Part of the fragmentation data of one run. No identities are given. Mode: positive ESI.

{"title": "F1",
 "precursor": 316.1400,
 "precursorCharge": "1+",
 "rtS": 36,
 "productMz": [85.0285, 97.0283, 109.0283, 113.0208, 118.0863, 119.0897, 127.0389, 143.0316, 145.0495, 154.0492, 154.0843, 167.0313, 168.0639, 173.0425, 184.0629, 185.0426, 185.0661, 196.0576, 196.0945, 201.0604, 202.0688, 218.1153, 226.0829, 226.1047, 236.1254, 245.0647, 254.1362, 272.1459, 280.1158, 298.0770, 298.1007, 298.1273, 316.1368],
 "intensity": [1, 2, 1, 2, 3, 1, 3, 17, 3, 1, 6, 1, 1, 1, 1, 1, 1, 1, 23, 6, 5, 4, 1, 2, 7, 1, 2, 2, 7, 1, 1, 6, 100]}

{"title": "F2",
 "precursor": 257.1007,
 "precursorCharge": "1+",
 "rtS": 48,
 "productMz": [84.9598, 97.0285, 110.0600, 122.0988, 125.0707, 133.9755, 140.0679, 195.0769, 209.1278, 212.1029, 216.0547, 224.0815, 234.0643, 239.0532, 257.1004],
 "intensity": [2, 2, 1, 1, 2, 1, 4, 11, 2, 4, 3, 1, 7, 2, 100]}

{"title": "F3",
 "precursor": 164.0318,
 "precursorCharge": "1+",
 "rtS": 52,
 "productMz": [100.0758, 140.0346, 146.0714],
 "intensity": [13, 3, 100]}

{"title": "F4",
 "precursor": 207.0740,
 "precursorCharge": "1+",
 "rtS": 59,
 "productMz": [102.0253, 149.0617, 179.0229, 189.0663, 207.0725],
 "intensity": [4, 4, 6, 33, 100]}

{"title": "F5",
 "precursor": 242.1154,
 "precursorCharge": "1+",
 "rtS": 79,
 "productMz": [84.0811, 110.0599, 129.1020, 141.0656, 150.0549, 157.0978, 159.9692, 210.0876, 214.1186, 242.1160],
 "intensity": [3, 3, 4, 12, 3, 3, 2, 100, 25, 76]}

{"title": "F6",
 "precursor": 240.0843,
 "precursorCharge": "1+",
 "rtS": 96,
 "productMz": [83.0107, 140.0339, 141.0486, 167.0705, 178.0975, 181.0961, 194.0802, 209.1283, 222.0419, 240.0842],
 "intensity": [2, 3, 2, 2, 8, 2, 2, 14, 2, 100]}

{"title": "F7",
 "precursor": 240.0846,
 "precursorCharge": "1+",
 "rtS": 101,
 "productMz": [84.0810, 125.0709, 178.0974, 209.1288, 222.0750, 240.0844],
 "intensity": [1, 2, 4, 18, 2, 100]}

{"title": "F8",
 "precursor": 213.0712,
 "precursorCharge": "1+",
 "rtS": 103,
 "productMz": [84.9599, 88.0759, 125.0710, 143.9970, 153.0661, 181.0473, 195.0766, 213.0726],
 "intensity": [5, 8, 56, 3, 13, 36, 100, 31]}

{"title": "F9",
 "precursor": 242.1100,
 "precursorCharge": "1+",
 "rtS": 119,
 "productMz": [128.0710, 164.0824, 196.1085, 210.0874, 214.1190, 224.1037],
 "intensity": [4, 30, 4, 100, 29, 9]}

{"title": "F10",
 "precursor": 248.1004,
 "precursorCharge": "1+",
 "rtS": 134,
 "productMz": [75.9497, 77.0901, 92.0671, 138.0543, 165.8964, 184.0607, 189.8233, 224.9280, 248.1010],
 "intensity": [2, 2, 2, 4, 2, 23, 3, 19, 100]}

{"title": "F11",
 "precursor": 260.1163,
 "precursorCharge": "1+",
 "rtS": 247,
 "productMz": [95.0493, 113.0598, 115.0394, 128.0707, 130.0500, 148.0605, 242.1027, 260.1183],
 "intensity": [12, 62, 4, 12, 100, 22, 9, 68]}

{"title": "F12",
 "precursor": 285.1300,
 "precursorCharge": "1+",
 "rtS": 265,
 "productMz": [82.0530, 83.0604, 109.0463, 110.0713, 120.0807, 130.0653, 166.0613, 176.9982, 212.1183, 224.1181, 240.1141, 257.1396, 268.1083, 285.1342],
 "intensity": [1, 2, 1, 45, 11, 1, 11, 1, 26, 1, 1, 17, 7, 100]}

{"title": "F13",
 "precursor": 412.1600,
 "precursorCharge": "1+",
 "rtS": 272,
 "productMz": [142.0661, 250.1058, 322.1266, 394.1461, 412.1583],
 "intensity": [1, 12, 19, 2, 100]}

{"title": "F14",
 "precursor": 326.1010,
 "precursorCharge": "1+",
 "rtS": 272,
 "productMz": [213.1250, 216.0907, 241.0859, 259.0966, 285.0757, 303.0861, 321.0958],
 "intensity": [2, 2, 7, 3, 38, 100, 3]}

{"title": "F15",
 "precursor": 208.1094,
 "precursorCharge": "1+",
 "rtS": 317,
 "productMz": [84.9599, 102.9704, 120.9809, 125.9863, 138.0915, 140.0820, 143.9969, 149.0598, 162.0077, 190.0984, 208.1088],
 "intensity": [100, 20, 8, 22, 4, 3, 50, 3, 5, 2, 96]}

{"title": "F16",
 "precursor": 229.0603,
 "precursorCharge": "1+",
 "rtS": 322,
 "productMz": [82.0654, 98.0602, 125.0709, 125.0789, 158.0272, 186.0585, 212.0379, 229.0641],
 "intensity": [3, 3, 9, 2, 2, 19, 100, 99]}

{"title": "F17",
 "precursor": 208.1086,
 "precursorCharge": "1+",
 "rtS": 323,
 "productMz": [84.9599, 102.9703, 120.9809, 125.9863, 140.0822, 143.9970, 149.0598, 162.0073, 190.0991, 208.1084],
 "intensity": [93, 20, 7, 19, 2, 41, 2, 4, 2, 100]}

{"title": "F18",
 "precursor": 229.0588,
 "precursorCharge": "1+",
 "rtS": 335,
 "productMz": [172.0064, 181.0973, 183.0225, 211.0173, 211.0870, 229.0587],
 "intensity": [100, 5, 70, 2, 4, 11]}

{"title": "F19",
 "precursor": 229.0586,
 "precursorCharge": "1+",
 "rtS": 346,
 "productMz": [182.0841, 183.1124, 211.0865, 229.0597],
 "intensity": [32, 25, 100, 61]}

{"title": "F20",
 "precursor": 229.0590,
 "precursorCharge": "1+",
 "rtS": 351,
 "productMz": [129.0701, 146.0598, 182.0848, 183.0920, 211.0871, 229.0596],
 "intensity": [2, 3, 3, 100, 18, 53]}

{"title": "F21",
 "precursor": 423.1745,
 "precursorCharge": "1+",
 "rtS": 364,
 "productMz": [78.0374, 86.0964, 102.0372, 103.0390, 120.0477, 126.0548, 127.0388, 131.0636, 132.0471, 132.1468, 149.0745, 154.0862, 158.1293, 175.0539, 180.0658, 198.0764, 211.1435, 213.1236, 216.0858, 231.1162, 261.1273, 293.1168, 310.1751, 405.1689, 406.9262, 420.8534],
 "intensity": [3, 4, 20, 4, 4, 12, 3, 16, 3, 2, 63, 3, 2, 3, 11, 4, 3, 5, 3, 5, 5, 100, 4, 36, 3, 3]}

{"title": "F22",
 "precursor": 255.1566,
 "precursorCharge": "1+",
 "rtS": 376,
 "productMz": [179.0893, 192.1019, 209.1067, 213.9223, 255.1566],
 "intensity": [2, 18, 2, 2, 100]}

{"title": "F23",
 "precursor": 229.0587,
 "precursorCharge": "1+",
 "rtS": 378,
 "productMz": [86.0604, 86.0966, 100.0760, 183.1133, 229.0586],
 "intensity": [3, 21, 3, 13, 100]}

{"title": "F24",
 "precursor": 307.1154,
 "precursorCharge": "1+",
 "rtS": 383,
 "productMz": [86.0968, 114.0913, 175.0393, 215.0693, 247.0246, 275.0191, 290.1693, 307.1151],
 "intensity": [2, 6, 6, 2, 15, 7, 2, 100]}

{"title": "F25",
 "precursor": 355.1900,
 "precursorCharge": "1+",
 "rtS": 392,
 "productMz": [86.0965, 147.9841, 164.0818, 194.1179, 211.1440, 212.1278, 223.1441, 261.9578, 277.1658, 309.1815, 319.1641, 323.1715, 355.1899],
 "intensity": [4, 2, 19, 4, 29, 11, 4, 2, 71, 15, 8, 100, 20]}

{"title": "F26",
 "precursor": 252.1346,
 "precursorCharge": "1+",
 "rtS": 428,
 "productMz": [80.9480, 104.1072, 148.0390, 179.1176, 190.0500, 234.1566],
 "intensity": [6, 23, 41, 13, 100, 9]}

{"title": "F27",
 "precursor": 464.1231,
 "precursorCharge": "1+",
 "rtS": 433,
 "productMz": [98.9755, 116.9859, 134.9963, 181.0184, 213.0908, 223.0280, 235.0291, 255.0182, 257.0494, 259.0627, 264.0297, 269.0492, 275.0592, 277.0385, 287.0590, 293.0689, 299.0609, 305.0692, 317.0704, 323.0818, 335.0806, 347.0807, 353.0931, 365.0913, 377.0885, 395.1022, 413.1118, 423.0963, 441.1073],
 "intensity": [27, 20, 9, 4, 2, 7, 2, 3, 7, 9, 4, 8, 15, 4, 33, 3, 3, 49, 11, 3, 2, 30, 2, 41, 3, 34, 40, 75, 100]}

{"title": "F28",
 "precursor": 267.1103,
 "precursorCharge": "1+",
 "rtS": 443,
 "productMz": [81.0698, 95.0494, 95.0859, 109.0649, 113.0596, 114.1060, 121.1010, 123.0803, 125.0708, 126.0544, 153.0666, 155.0816, 169.0757, 183.0768, 185.0709, 193.1337, 203.1434, 211.0867, 211.1444, 221.1276, 223.0867, 239.1392, 249.1021, 249.1487, 267.1124],
 "intensity": [2, 2, 1, 2, 6, 2, 3, 2, 3, 3, 3, 25, 2, 2, 6, 11, 2, 12, 2, 8, 39, 16, 13, 2, 100]}

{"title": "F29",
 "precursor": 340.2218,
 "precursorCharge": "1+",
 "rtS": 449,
 "productMz": [104.1332, 117.1221, 210.8874, 253.1887, 310.2106, 340.2214],
 "intensity": [2, 1, 1, 16, 14, 100]}

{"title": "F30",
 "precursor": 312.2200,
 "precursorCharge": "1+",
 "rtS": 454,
 "productMz": [109.0646, 123.0806, 125.0598, 125.0962, 143.0703, 231.1388, 249.1487, 266.1288, 267.1592, 294.1750],
 "intensity": [3, 8, 48, 41, 2, 6, 100, 2, 12, 8]}

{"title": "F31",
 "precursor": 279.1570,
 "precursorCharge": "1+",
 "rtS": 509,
 "productMz": [80.9481, 106.0236, 149.0234, 163.0394, 175.0392, 191.0340, 193.0501, 235.0615, 247.0239, 261.0397, 279.1567],
 "intensity": [8, 1, 8, 2, 6, 2, 3, 2, 25, 54, 100]}

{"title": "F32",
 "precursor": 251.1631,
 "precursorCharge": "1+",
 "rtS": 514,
 "productMz": [79.8867, 81.0698, 95.0853, 97.0649, 105.0700, 107.0697, 107.0856, 109.0651, 111.0804, 123.0806, 127.0746, 133.0062, 145.1015, 159.1166, 167.1062, 173.1324, 177.0902, 187.1479, 205.1580, 215.1427, 233.1537, 251.1623],
 "intensity": [1, 3, 2, 2, 2, 2, 6, 2, 10, 17, 2, 2, 3, 2, 2, 2, 2, 11, 2, 7, 16, 100]}

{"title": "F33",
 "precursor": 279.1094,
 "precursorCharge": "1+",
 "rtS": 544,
 "productMz": [80.0569, 80.9481, 148.0398, 149.0237, 177.0662, 204.8059, 205.1332, 233.1288, 237.0395, 261.0407, 279.1108],
 "intensity": [1, 10, 6, 9, 2, 1, 16, 16, 3, 6, 100]}

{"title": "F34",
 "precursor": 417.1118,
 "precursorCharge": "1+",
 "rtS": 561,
 "productMz": [228.0336, 246.0438, 264.0542, 417.1112],
 "intensity": [9, 100, 27, 14]}

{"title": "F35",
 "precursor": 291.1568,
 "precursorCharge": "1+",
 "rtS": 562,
 "productMz": [117.1548, 231.0298, 238.1596, 291.1564],
 "intensity": [2, 13, 2, 100]}

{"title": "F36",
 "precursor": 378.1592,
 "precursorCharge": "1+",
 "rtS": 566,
 "productMz": [167.0379, 185.0482, 203.0589, 291.1250, 309.1374, 327.1479, 337.1319, 355.1428],
 "intensity": [11, 22, 4, 7, 9, 9, 48, 100]}

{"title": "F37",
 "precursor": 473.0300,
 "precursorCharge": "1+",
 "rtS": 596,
 "productMz": [311.0242, 329.0330, 345.0287, 347.0440, 363.0396, 365.0546, 370.0598, 408.9902, 427.0007],
 "intensity": [2, 8, 3, 100, 3, 31, 3, 16, 14]}

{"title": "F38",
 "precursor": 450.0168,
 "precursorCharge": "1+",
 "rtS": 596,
 "productMz": [185.1574, 311.0233, 325.9900, 329.0324, 344.2507, 347.0046, 347.0444, 347.0866, 350.9868, 365.0549, 388.0711, 408.9909, 427.0012],
 "intensity": [2, 3, 3, 10, 3, 4, 100, 3, 2, 36, 4, 5, 9]}

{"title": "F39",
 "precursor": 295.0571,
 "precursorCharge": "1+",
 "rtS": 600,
 "productMz": [81.0701, 90.9765, 117.1405, 144.9712, 182.1991, 235.0868, 295.0572],
 "intensity": [5, 10, 7, 7, 6, 6, 100]}

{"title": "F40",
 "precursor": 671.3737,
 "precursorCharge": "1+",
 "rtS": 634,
 "productMz": [84.9735, 453.2465, 506.3682, 561.8287, 572.3071, 578.4866, 671.3756],
 "intensity": [3, 61, 4, 4, 21, 4, 100]}

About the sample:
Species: Fusarium culmorum
MS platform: Q-Exactive
Preparation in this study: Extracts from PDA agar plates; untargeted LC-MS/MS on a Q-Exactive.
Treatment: monoculture
Medium: PDA agar
Project: Fusarium - Serratia Interaction
Tags: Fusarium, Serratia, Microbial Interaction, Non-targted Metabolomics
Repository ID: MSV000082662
